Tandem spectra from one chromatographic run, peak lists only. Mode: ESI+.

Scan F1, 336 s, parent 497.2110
       m/z (Th)    Relative (%)
       497.2109             100
       417.2478              44
       259.1563              30
       391.2327              27
       303.1808              19
       401.2918              18
       251.0772              15
       250.2328              13
       278.1780              13
       373.2262              12
       233.1563              12
       368.2387              12
       195.1085              11
       191.0579              11

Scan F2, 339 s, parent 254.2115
       m/z (Th)    Relative (%)
       254.2118             100
       184.1768              11
       192.8315              11
       183.1773              10
       181.1568               8
       226.2199               8
       243.0487               7
       110.1030               7
       181.1327               5

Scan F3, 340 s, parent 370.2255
       m/z (Th)    Relative (%)
       268.2625             100
       282.2795              56
       269.2663              20
       368.2395               8
       291.2696               8
       283.2855               8
       368.1476               7
       258.2521               6
       149.1318               6
       259.2402               6
       228.1922               5
       240.2333               5
       368.1848               5
        99.1165               5

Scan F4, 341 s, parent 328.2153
       m/z (Th)    Relative (%)
       231.2325             100
       248.2553              91
       268.2621              57
       232.2365              33
       169.1969              27
       249.2601              18
        98.0172              13
       269.2671              12
       113.1345              11
       250.2717              11
       104.8662              10
       148.0584              10
        85.1010              10
       103.0480               9

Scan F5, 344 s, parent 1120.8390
       m/z (Th)    Relative (%)
       606.3702             100
       863.6028              41
       864.6040              37
       607.3794              24
       296.1888              20
       314.2016              18
       865.6088              17
       608.3708              17
       385.1506              13
       606.4504              13
       368.1471              11
       625.3728              10
       252.1646               9
       282.1415               9

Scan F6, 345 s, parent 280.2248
       m/z (Th)    Relative (%)
       280.2258             100
       228.8025              11
       278.1913               7
       225.7724               7
       177.0623               3

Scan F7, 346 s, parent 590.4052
       m/z (Th)    Relative (%)
       280.2249             100
       281.2274              20
       281.0769              17
       258.2493              15
       199.1325              12
       280.2942              12
       312.2657              11
       357.1537              10
       385.1884               9
       184.1797               8
       259.2502               8
       397.1965               8
       399.2157               8
       510.4547               7

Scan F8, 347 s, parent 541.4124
       m/z (Th)    Relative (%)
       459.3294             100
       460.3307              39
       461.3334              13
        99.1166              12
       102.0675              10
       388.2061               9
        85.1029               9
       441.3646               9
       322.0564               7
       459.3967               7
       240.2426               7
       539.2772               5
       231.2294               5
       355.2207               5

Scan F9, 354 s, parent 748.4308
       m/z (Th)    Relative (%)
       297.2395             100
       667.4104              69
       411.1710              60
       298.2395              45
       377.1968              40
       336.3083              31
       412.1722              30
       668.4103              30
       393.1611              29
       331.2132              27
       319.2834              22
       399.1800              21
       193.1051              21
        90.0551              19

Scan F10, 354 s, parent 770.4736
       m/z (Th)    Relative (%)
       319.2848             100
       336.3117              59
       151.0974              35
       341.2662              35
       320.2839              29
       416.2685              23
       421.2217              20
       399.2353              11
       338.3085               9
       133.0849               8
       319.3509               8
       399.1761               7
       337.3103               7
       417.2603               6

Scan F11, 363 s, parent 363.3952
       m/z (Th)    Relative (%)
       363.3948             100
        89.0804              77
       195.1675              72
       133.1170              46
       177.1538              22
       257.3104              13
       151.1300               9
       213.2699               9
       275.3178               7
       258.3134               6
       107.0939               6
       196.1721               6
        85.1195               6
       134.1210               4

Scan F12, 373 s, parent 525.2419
       m/z (Th)    Relative (%)
       525.2411             100
       445.2861              44
       331.2155              11
       419.2729              10
       233.0703              10
       207.0520              10
       401.2592               9
       313.2033               9
       225.1534               8
       223.1377               7
       375.2403               7
       357.2390               6
       251.0793               6
       261.1736               6

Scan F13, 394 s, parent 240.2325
       m/z (Th)    Relative (%)
       240.2311             100
       109.0979              19
       183.1102              17
       222.0095              12
       201.1831               9

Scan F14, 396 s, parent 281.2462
       m/z (Th)    Relative (%)
       281.2437             100
       124.0867              40
       174.8052               4

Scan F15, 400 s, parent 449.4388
       m/z (Th)    Relative (%)
       449.4388             100
       346.3634              33
       133.1048              25
       324.3786              22
       391.4183              16
        80.0715              12
       124.1010              11
       155.1208              11
       107.0886              11
       300.2934              10
       311.3353              10
       125.1019              10
       447.4339              10
       402.3092              10

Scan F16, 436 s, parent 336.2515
       m/z (Th)    Relative (%)
       336.2515             100
       272.8719              12
       316.0344              10
       319.2848              10
       296.2037              10
       211.2368              10
       294.2089               9
       226.2178               9
       319.1273               9
       295.9643               8
       303.1832               8
       318.3074               7
       296.9330               6
       112.0349               6

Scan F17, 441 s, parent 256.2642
       m/z (Th)    Relative (%)
       256.2663             100
       239.1534              13
        85.1048              12
       205.0731              12
       133.9760              11
       205.9908              11
       174.1014              11
       228.1535              10
       232.9106              10
       156.0222               9
       160.1289               9
       183.1801               9
       127.1459               9
       230.0161               9

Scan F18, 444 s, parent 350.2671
       m/z (Th)    Relative (%)
       350.2664             100
       112.0348              11
       320.2252               6
       212.1824               5
       233.1257               4
       263.1440               4
       335.2355               4
       304.2360               4
       348.0556               3
       346.7883               2

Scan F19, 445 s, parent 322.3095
       m/z (Th)    Relative (%)
       322.3101             100
       247.2412              24
        97.1021              18
       215.1521              17
       215.2338               9

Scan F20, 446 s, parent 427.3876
       m/z (Th)    Relative (%)
       324.3271             100
       325.3283              62
       427.3839              29
       133.0852              20
       166.0951              17
        89.0541              16
       280.2240              15
       243.1510              15
       347.3131              15
       101.0617              14
       123.1316              14
       318.1954              13
        85.1028              13
       155.0947              12

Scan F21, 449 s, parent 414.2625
       m/z (Th)    Relative (%)
       414.2633             100
       412.2281              17
       279.1205              15
        82.9453              14
       157.0818              13
       412.2982              13
       310.3138              12
       354.2662              11
       315.2184              11
       166.0850              10
       251.1330               9
       356.1584               9
       360.3464               9
       299.7623               9

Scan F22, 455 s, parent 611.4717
       m/z (Th)    Relative (%)
       283.2638             100
       177.1143              70
       133.0888              62
       611.4641              55
       333.1821              43
       221.1482              40
       328.1644              40
       254.1505              38
       166.0977              37
        98.1058              36
       177.1600              35
       218.9216              34
        89.0578              33
       103.0399              32

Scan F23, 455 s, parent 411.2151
       m/z (Th)    Relative (%)
       411.2149             100
       367.8989              24
       376.2816              24
       226.7740              19
       350.2771              15
       321.7959              15
       201.0219              14
       142.9376              13
       190.0204              13
       216.0426              12
       206.9332              12
       337.1711              12
       163.9728              11
       247.2570              11

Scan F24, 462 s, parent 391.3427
       m/z (Th)    Relative (%)
       325.2708             100
       242.1169              54
        89.0612              54
       142.1769              54
       195.1215              47
       389.2529              46
       285.2888              41
       133.0869              36
       320.2931              34
       359.7918              34
       218.0755              33
       326.2750              31
       177.1258              30
       323.9861              29

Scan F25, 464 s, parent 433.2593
       m/z (Th)    Relative (%)
       353.3037             100
       354.3046              31
       433.2540              11
       387.0046               8
       320.3036               7
       248.1708               6
       172.9961               6
       350.2103               6
       284.2738               6
       357.2207               6
       355.3100               5
       390.1985               5
       332.3228               5
       353.9163               5

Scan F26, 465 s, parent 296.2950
       m/z (Th)    Relative (%)
       296.2971             100
       265.2672              44
       221.1216              40
       273.1739              37
       287.2530              35
       158.9686              33
       171.8839              32
       289.1971              31
       237.0518              30
       277.2966              29
       257.2533              23
       173.0928              20
       230.8669              19
       274.1901               4

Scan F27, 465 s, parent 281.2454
       m/z (Th)    Relative (%)
       281.2425             100
       166.1284              22
        95.0890              22
       101.0617              21
       178.0157              21
       245.1483              18
       210.9939              15
       245.2262              11

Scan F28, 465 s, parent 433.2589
       m/z (Th)    Relative (%)
       353.3023             100
       354.3087              24
       433.2564              15
       211.0632              10
       426.7772               9
       277.6939               9
       267.0801               9
       239.2422               8
       355.2992               8
       355.3082               7
        89.0560               7
       326.3267               7
       394.3169               7
       241.0661               7

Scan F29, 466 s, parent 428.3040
       m/z (Th)    Relative (%)
       324.3270             100
       331.3194              75
       107.0707              70
       411.2815              41
       332.3201              33
       187.0267              27
       314.3081              20
       124.9939              20
       108.0757              19
       187.0723              19
       155.1770              18
       331.3536              18
       412.2768              16
       360.6555              15

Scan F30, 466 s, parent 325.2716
       m/z (Th)    Relative (%)
       325.2719             100
       239.9746              30
       135.9736              26
       115.0726              26
        97.1041              23
       161.1037              21
       151.1440              20
       258.9331              20
       105.9868              18
       221.2309              17
       196.9556               7
       276.9688               3

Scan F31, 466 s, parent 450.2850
       m/z (Th)    Relative (%)
       353.3037             100
       354.3073              40
       435.3602              16
       433.2624              12
       434.2614              10
       269.8685               9
       303.3732               8
       254.1473               8
       389.1388               8
       140.0655               8
       218.1869               8
       325.3362               8
       354.0900               7
        78.0531               7

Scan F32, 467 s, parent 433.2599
       m/z (Th)    Relative (%)
       353.3047             100
       354.3092              26
       433.2576              13
       353.7761              11
       136.0734               9
       355.3158               8
       399.2592               8
       172.8602               7
       431.3856               7
       356.8189               7
       310.8883               6
       414.2217               6
       431.2989               6
       352.2596               5

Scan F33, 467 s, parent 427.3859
       m/z (Th)    Relative (%)
       427.3890             100
       325.3283              89
       324.3270              75
       107.0693              57
       331.3170              51
       168.0378              36
       189.1665              36
       411.2914              33
       425.2962              33
       164.9289              32
       411.8299              31
       332.3229              30
       285.2887              29
       331.3559              29

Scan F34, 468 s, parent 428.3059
       m/z (Th)    Relative (%)
       324.3252             100
       107.0699              28
       331.3247              26
       106.9222              26
       325.3292              24
        89.0617              19
       200.1604              19
       311.1407              18
       413.2674              15
       208.0903              14
       322.3099              13
       428.3025              13
       170.0514              12
       184.8899              12

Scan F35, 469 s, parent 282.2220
       m/z (Th)    Relative (%)
       282.2216             100
       210.1344              13
       168.0430               9
       254.8040               7
       207.1708               7
       211.1355               7
       135.1001               6
       101.0598               6
       243.1449               6
       265.1377               6
       150.0609               4
       157.1217               4
       138.1335               4
       243.2472               3

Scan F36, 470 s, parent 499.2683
       m/z (Th)    Relative (%)
       499.2677             100
       142.9372              15
       467.3686               9
        89.0617               8
       296.3267               8
       361.1770               7
       419.4129               7
       420.3756               7
       195.1187               7
       266.1714               7
       296.0632               7
       393.3190               6
       259.2053               6
       395.3105               6

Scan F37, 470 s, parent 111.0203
       m/z (Th)    Relative (%)
       111.0208             100
        99.0315              29
        87.0005              19

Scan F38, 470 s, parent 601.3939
       m/z (Th)    Relative (%)
       601.3929             100
       211.0085              27
       400.0422              26
       441.3607              25
       117.0990              24
       146.0959              23
       551.1516              21
       331.2039              20
       395.3363              20
       409.2760              20
       320.1791              19
       151.0903              19
       397.3231              18
       396.8833              18

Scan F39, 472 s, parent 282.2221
       m/z (Th)    Relative (%)
       282.2228             100
       242.2601              32
       212.1392              27
       213.1800              26
        85.0974              21
       241.2670              20
       121.0996              19
       233.1108              18
        83.0866               4

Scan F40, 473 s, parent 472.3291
       m/z (Th)    Relative (%)
       375.3487             100
       151.0964              49
       376.3510              29
        89.0611              15
       377.3585              15
       152.1002               9
       130.1719               8
       392.3738               8
       113.1283               8
       174.1170               8
       452.2432               7
       432.2365               7
       126.1367               7
       231.0501               7

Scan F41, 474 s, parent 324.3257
       m/z (Th)    Relative (%)
       324.3269             100
       171.1079              27
        99.0769              23
       282.2241              20
       245.1077              17
       277.0149              17
       166.1564              16
       322.2416              16
       294.2253              15
       112.9857               2

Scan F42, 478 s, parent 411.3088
       m/z (Th)    Relative (%)
       411.3084             100
       216.9319              13
       245.2013              11
       204.0919              11
       377.2079              10
       354.4156              10
       372.7461               9
       249.2493               9
       107.0702               8
       243.1820               8
       122.1014               8
       217.0959               6
       161.1340               6
       352.1587               6

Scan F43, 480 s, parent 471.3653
       m/z (Th)    Relative (%)
       471.3647             100
       469.3671              19
       377.4283              19
       401.2763              16
       101.0609              15
       403.3574              14
       463.3272              14
       273.2266              13
        85.1029              12
       231.0453              12
       408.7857              10
       387.1339              10
        89.0636              10
       164.9903              10

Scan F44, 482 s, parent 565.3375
       m/z (Th)    Relative (%)
       485.3814             100
       486.3845              36
       487.3845               8
       227.2016               8
       283.2598               4
       465.4016               3
        99.1185               3
       329.3248               3
       562.5336               2
       177.1175               2
       544.4320               2
       284.2863               2
       139.1164               2
       488.7026               2

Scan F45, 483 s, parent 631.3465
       m/z (Th)    Relative (%)
       631.3470             100
       511.3984              10
       551.4539               7
       133.0831               5
       584.8810               5
       551.3876               4
       552.4625               4
       582.4095               4
       512.3918               3
       186.1192               3
       553.4711               2
       581.9043               2
       144.0748               2
       432.7988               2

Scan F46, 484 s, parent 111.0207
       m/z (Th)    Relative (%)
       100.5094             100
        99.5111              81
        93.7099              70
       111.0229              52
        99.0137              52
       109.5136              51
       108.5213              47
        90.5065              44
        90.5235              42

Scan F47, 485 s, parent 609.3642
       m/z (Th)    Relative (%)
       529.4078             100
       530.4116              39
       531.4059              12
       562.3656              10
       362.3339               4
       526.4628               4
       562.8857               3
       183.1746               3
       562.8489               3
       248.0424               3
       284.1950               3
       313.0512               3
       479.5060               3
       606.6817               3

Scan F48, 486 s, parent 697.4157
       m/z (Th)    Relative (%)
       617.4603             100
       618.4608              40
       311.2939              13
       614.5073              12
       694.4351              11
       362.3083              11
       693.9318              10
       361.3131               8
       563.3529               7
       117.0911               7
        92.0793               6
       205.0985               6
       569.3235               6
       619.4682               5

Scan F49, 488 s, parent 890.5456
       m/z (Th)    Relative (%)
       793.5634             100
       794.5715              40
       790.6223              11
       719.4009               8
       795.5792               7
       666.4156               7
       796.5789               7
       227.1904               6
       763.4290               6
       596.4836               6
       563.3860               5
       873.5338               5
       531.4438               5
       287.1507               5

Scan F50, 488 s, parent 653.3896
       m/z (Th)    Relative (%)
       573.4335             100
       574.4373              51
       649.9160              30
       311.2870              19
       575.5307              19
       575.4466              17
        97.1061              16
       415.8133              14
       650.4361              14
       651.4453              14
       229.9676              13
       624.3658              13
       547.7915              13
       338.1046              12

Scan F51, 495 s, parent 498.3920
       m/z (Th)    Relative (%)
       498.3927             100
       495.5731               7
       109.1061               5
       413.4372               5
       273.7197               5
       283.1805               5
       184.8980               5
       256.2722               5
       140.9044               5
       459.2043               4
       495.6602               4
       270.2999               4
       414.8249               4
       480.8306               4

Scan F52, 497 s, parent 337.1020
       m/z (Th)    Relative (%)
       319.2861             100
       199.1490              68
       212.8605              62
       255.1084              56
       222.9105              51
       177.0488              40
       326.8834              39
       107.9648              15

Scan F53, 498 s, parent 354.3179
       m/z (Th)    Relative (%)
       331.3027             100
       332.3117              73
       354.3174              58
       131.0898              50
       113.0767              50
       330.9975              47
       141.1097              46
       213.1298              46
       286.2631              46
       349.3140              42
       331.2037              41
       267.2685              40
       337.2003              38
        99.0591              37

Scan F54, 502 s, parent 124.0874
       m/z (Th)    Relative (%)
       124.0862             100
       108.1943              17

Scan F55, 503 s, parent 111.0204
       m/z (Th)    Relative (%)
        97.0096             100
       111.0228              36
       109.0168              32
        92.9493              23
        78.9567              19
       101.0117              17

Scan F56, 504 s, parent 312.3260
       m/z (Th)    Relative (%)
       312.3295             100
       292.2171              21
       270.2722              17
       295.9125              16
       184.8887              15
       251.9179              15
       271.8971              15
       289.1496              15
       295.8065              15
       297.1964              14
       310.3135              14
       273.2362              14
       193.8819              12
       218.9657              10

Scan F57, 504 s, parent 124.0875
       m/z (Th)    Relative (%)
       124.0868             100
       122.4245              23
       109.0521              17

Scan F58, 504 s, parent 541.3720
       m/z (Th)    Relative (%)
       541.3729             100
       275.1042              12
       538.4349              12
       276.1127              10
       483.3683               9
       268.3293               8
       260.8980               6
       496.9091               6
        99.1126               6
       113.1338               6
       539.4370               6
       376.1469               6
       283.1805               6
       518.9155               6

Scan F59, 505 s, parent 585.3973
       m/z (Th)    Relative (%)
       585.3952             100
       329.2026              13
       461.4137              12
       320.1327              12
       583.4948              11
       527.3772              11
       386.7309              10
       521.8133              10
       328.1970              10
       316.1791              10
       246.9228               9
       253.2166               9
       391.3422               9
       528.3862               9

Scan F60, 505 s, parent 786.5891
       m/z (Th)    Relative (%)
       786.5821             100
       312.2955              82
       411.7613              71
       177.1151              65
       489.8482              59
       132.9859              58
       284.8154              57
       269.2909              54
       498.3992              54
       411.1524              52
        99.0790              50
       283.2641              50
       174.0856              50
       575.3591              50

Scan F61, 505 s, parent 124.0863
       m/z (Th)    Relative (%)
       124.0875             100
       123.0908              24
       124.0334              10

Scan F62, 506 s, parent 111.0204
       m/z (Th)    Relative (%)
       106.0135             100
       100.0126              74
        79.0080              57
        96.0082              47
        97.0071              44
       109.0167              44
        88.0011              40
       101.0178              39
        98.9603              12
       102.0595               8

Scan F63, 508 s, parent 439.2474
       m/z (Th)    Relative (%)
       439.2431             100
       142.9390              34
       212.2027              30
       198.1832              29
       268.2608              21
       290.8526              21
       126.9440              20
       320.3071              18
       283.2774              17
       361.8080              17
       375.2066              17
       263.0764              16
       312.1479              16
       422.4007              16

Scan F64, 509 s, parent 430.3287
       m/z (Th)    Relative (%)
       430.3318             100
       294.2038              71
       295.2076              22
       325.3328               9
       253.2197               8
       324.3510               8
       182.9003               7
       233.1471               7
       381.2303               7
       201.0643               7
       324.3174               7
       162.9689               7
       282.8193               6
       286.8084               6

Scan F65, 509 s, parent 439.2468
       m/z (Th)    Relative (%)
       439.2450             100
       270.2084              16
       157.1466              14
       287.8059              13
       247.0759              12
       144.9304              12
       113.1106              11
       437.4392              11
       313.1498              11
       142.9377              10
       423.4491               9
       132.9859               9
       359.2941               9
       102.9471               8

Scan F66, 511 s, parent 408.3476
       m/z (Th)    Relative (%)
       272.2253             100
       151.1092              68
       408.3450              52
        95.0910              52
        90.0530              46
       124.0844              46
       239.1502              43
       168.0353              42
       389.3353              39
       389.9749              38
       284.3326              37
       406.3334              35
       253.0838              33
       359.2452              29

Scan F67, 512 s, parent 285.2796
       m/z (Th)    Relative (%)
       233.9000             100
       285.2822              85
       167.1474              77
       182.8923              73
       240.2337              72
       215.8997              62
        76.0741              60
       101.0638              58
       125.1007              55
       239.1318              55
       263.8898              49
       109.1000              48
       262.8896              45
       281.9030              45

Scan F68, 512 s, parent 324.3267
       m/z (Th)    Relative (%)
       324.3261             100
       285.2808              23
       243.8958              11
       153.1279              10
       219.8819              10
       125.1341              10
        97.0670               9
       279.9109               9
       152.1405               9
       238.9474               9
       215.0097               9
       282.2714               9
       283.2710               8
       249.1491               8

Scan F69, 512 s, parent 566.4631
       m/z (Th)    Relative (%)
       311.2919             100
       549.4366              71
       316.1863              42
       244.0883              42
       222.1428              41
       514.1851              40
       506.2816              40
       272.9704              39
       286.8726              37
       104.0049              37
       441.1479              36
       486.3742              35
       101.0578              35
       195.0882              35

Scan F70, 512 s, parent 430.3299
       m/z (Th)    Relative (%)
       294.2037             100
       430.3315              61
       295.2082              13
       377.8301              13
       342.7799              13
       392.3341              13
       428.3024              13
       326.3414              12
       325.3300              12
       227.0677              11
       401.9134              11
       218.9219              11
       365.2653              11
       171.1733              10

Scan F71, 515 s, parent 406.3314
       m/z (Th)    Relative (%)
       406.3270             100
       370.2215              39
       285.2856              31
       362.1867              31
       151.0944              29
       129.0901              27
       378.4333              26
       245.0678              25
       303.8932              24
       267.1390              23
       389.3355              15
       404.2005               9
       272.2451               9

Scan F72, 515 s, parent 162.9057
       m/z (Th)    Relative (%)
       162.9056             100
        98.0961              39
       143.9581              36
       118.9630              28
       122.0840              13

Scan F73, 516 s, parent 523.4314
       m/z (Th)    Relative (%)
       523.4376             100
       190.9453              16
       381.3214              15
       333.1772              14
       231.1935              14
       458.7361              12
       471.7630              11
       481.4239              11
       292.2242              11
       461.7514              10
       353.8174              10
       519.8491              10
       280.2211              10
       269.2487              10

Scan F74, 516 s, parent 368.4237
       m/z (Th)    Relative (%)
       368.4241             100
       324.3275              24
       253.9322              21
       325.3259              19
       101.0558              17
       268.2630              17
       140.1080              16
       321.9070              16
       298.9781              16
       240.9182              15
       323.2566              14
       213.1162              13
       219.1750              13
       100.9599              13

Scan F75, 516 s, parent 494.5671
       m/z (Th)    Relative (%)
       494.5658             100
       394.4014              17
       284.2221              15
       320.8449              12
       107.9650              11
       445.8034              10
       256.2946              10
       360.7353              10
       476.4207              10
       294.2328              10
       413.3283              10
       424.7596              10
       452.4729              10
       282.8228               9

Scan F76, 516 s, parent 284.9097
       m/z (Th)    Relative (%)
       261.8983             100
       242.1046              51
       238.8798              47
       243.9021              47
       126.9688              42
       116.9700              40
       133.1007              38
       230.8641              37
        91.0066              37
       202.8727              35
       268.2514              35
       210.8787              32
       240.2245              32
       235.8964              31

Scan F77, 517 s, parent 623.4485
       m/z (Th)    Relative (%)
       623.4490             100
       352.2836              40
       505.6694              25
       561.8826              24
       127.0720              21
       133.0824              21
       341.3051              21
       545.4034              20
       392.1140              19
       140.0681              19
       186.8878              19
       410.6613              19
       599.1045              19
       412.6943              18

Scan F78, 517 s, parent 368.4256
       m/z (Th)    Relative (%)
       368.4276             100
       352.3645              21
       268.2657              20
       324.3188              20
       325.3225              17
       298.8752              15
       216.8884              15
       185.8917              15
        95.0892              13
       117.0927              13
       252.8817              13
       324.8171              12
       320.8593              11
       184.8901              10

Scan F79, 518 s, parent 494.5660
       m/z (Th)    Relative (%)
       494.5673             100
       284.8225              15
       186.2334              14
       270.3151              13
       316.9294              12
       380.8389              11
       453.4971              11
       242.8508              11
       368.6932              11
       433.7554              10
       242.2935              10
       257.2664              10
       375.7890              10
       232.1316               9

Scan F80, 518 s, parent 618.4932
       m/z (Th)    Relative (%)
       239.1661             100
       134.8750              53
       219.9145              52
       426.7370              51
       440.6765              48
       402.7512              47
       302.8318              45
       601.4825              45
       117.0927              44
       518.6173              43
       275.2087              42
       258.1345              40
       616.5280              39
       382.2330              38

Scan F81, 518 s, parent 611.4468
       m/z (Th)    Relative (%)
       611.4488             100
       227.0589              19
       543.2327              18
       608.9888              18
       541.3948              16
       352.7964              15
       355.0677              15
       443.8121              14
       478.7497              14
       323.2533              14
       496.5420              14
       357.0672              13
       185.8808              13
       184.8888              13

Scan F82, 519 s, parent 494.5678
       m/z (Th)    Relative (%)
       494.5615             100
       270.3180              38
       242.8538              29
       184.8873              25
       408.6814              25
       492.5451              20
       159.0866              19
       320.8592              18
       219.7994              17
       256.7149              17
       389.2217              17
       115.1069              17
       298.3529              17
       449.4038              16

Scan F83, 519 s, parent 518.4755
       m/z (Th)    Relative (%)
       227.2007             100
       515.3489              23
       501.4543              23
        80.9585              20
       228.2062              17
       476.4077              16
       193.8739              16
       154.8425              14
       228.0124              14
       432.3403              14
       416.3652              13
       493.0924              13
       220.0559              12
       503.4141              12

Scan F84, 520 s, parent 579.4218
       m/z (Th)    Relative (%)
       579.4226             100
       203.9670              11
       550.0460               9
       184.8900               8
       395.8147               7
       577.3685               7
       321.1510               7
       474.6646               7
       513.2313               7
       575.8839               7
       570.3108               7
       324.3010               7
       414.9058               6
       497.3701               6

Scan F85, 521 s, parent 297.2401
       m/z (Th)    Relative (%)
       297.2400             100
       269.9176              68
       259.0133              53
       215.8996              52
        90.9781              48
       238.1183              46
       241.0045              36
       256.9186              32

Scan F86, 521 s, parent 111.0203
       m/z (Th)    Relative (%)
       106.0168             100
        96.0141              82
        97.0082              78
        88.0048              76
        98.0055              72

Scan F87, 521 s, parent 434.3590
       m/z (Th)    Relative (%)
       434.3612             100
       432.3502               7
       178.9987               7
       240.2361               6
       300.8062               6
       212.1973               6
       182.9756               6
       323.1171               6
       193.8877               6
       262.2131               6
       269.9144               6
       216.9291               5
       409.7509               5
       296.8746               5

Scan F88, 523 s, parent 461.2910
       m/z (Th)    Relative (%)
       381.3390             100
       283.1238              22
       219.1308              21
       226.9529              20
       107.0745              19
       393.3035              17
       321.0301              16
       394.2108              16
       440.7263              16
       195.0022              16
       267.1129              15
       323.2816              15
       244.8344              14
       363.7926              14

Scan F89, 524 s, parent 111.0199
       m/z (Th)    Relative (%)
       111.0186             100
       107.0085              91
       100.0092              84
        88.0047              77
       109.0147              57

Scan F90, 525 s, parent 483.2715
       m/z (Th)    Relative (%)
       483.2705             100
       460.9011              14
       211.0632              12
       432.7531              11
       481.5410              11
       162.9079              11
       286.9059               9
       312.8964               9
       256.2179               9
       268.2184               9
       481.3447               9
       458.7227               9
       184.8925               8
       283.1368               8

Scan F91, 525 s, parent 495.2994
       m/z (Th)    Relative (%)
       495.3000             100
       100.0271              11
       363.2122              11
       185.8940              10
       322.1955              10
       213.0404               8
       362.8600               8
       158.9648               8
       214.2493               8
        97.1021               8
       475.3282               7
       254.8704               7
       400.3123               7
       452.5061               7

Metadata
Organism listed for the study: Homo sapiens
Instrument: maXis
Preparation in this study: Products extracted in 50:50 ethanol/water, dried, resuspended with internal standards (fluconazole, amitriptyline); UPLC C18 column, maXis Q-TOF, positive ESI, data-dependent MS/MS, m/z 80-2000.
Sample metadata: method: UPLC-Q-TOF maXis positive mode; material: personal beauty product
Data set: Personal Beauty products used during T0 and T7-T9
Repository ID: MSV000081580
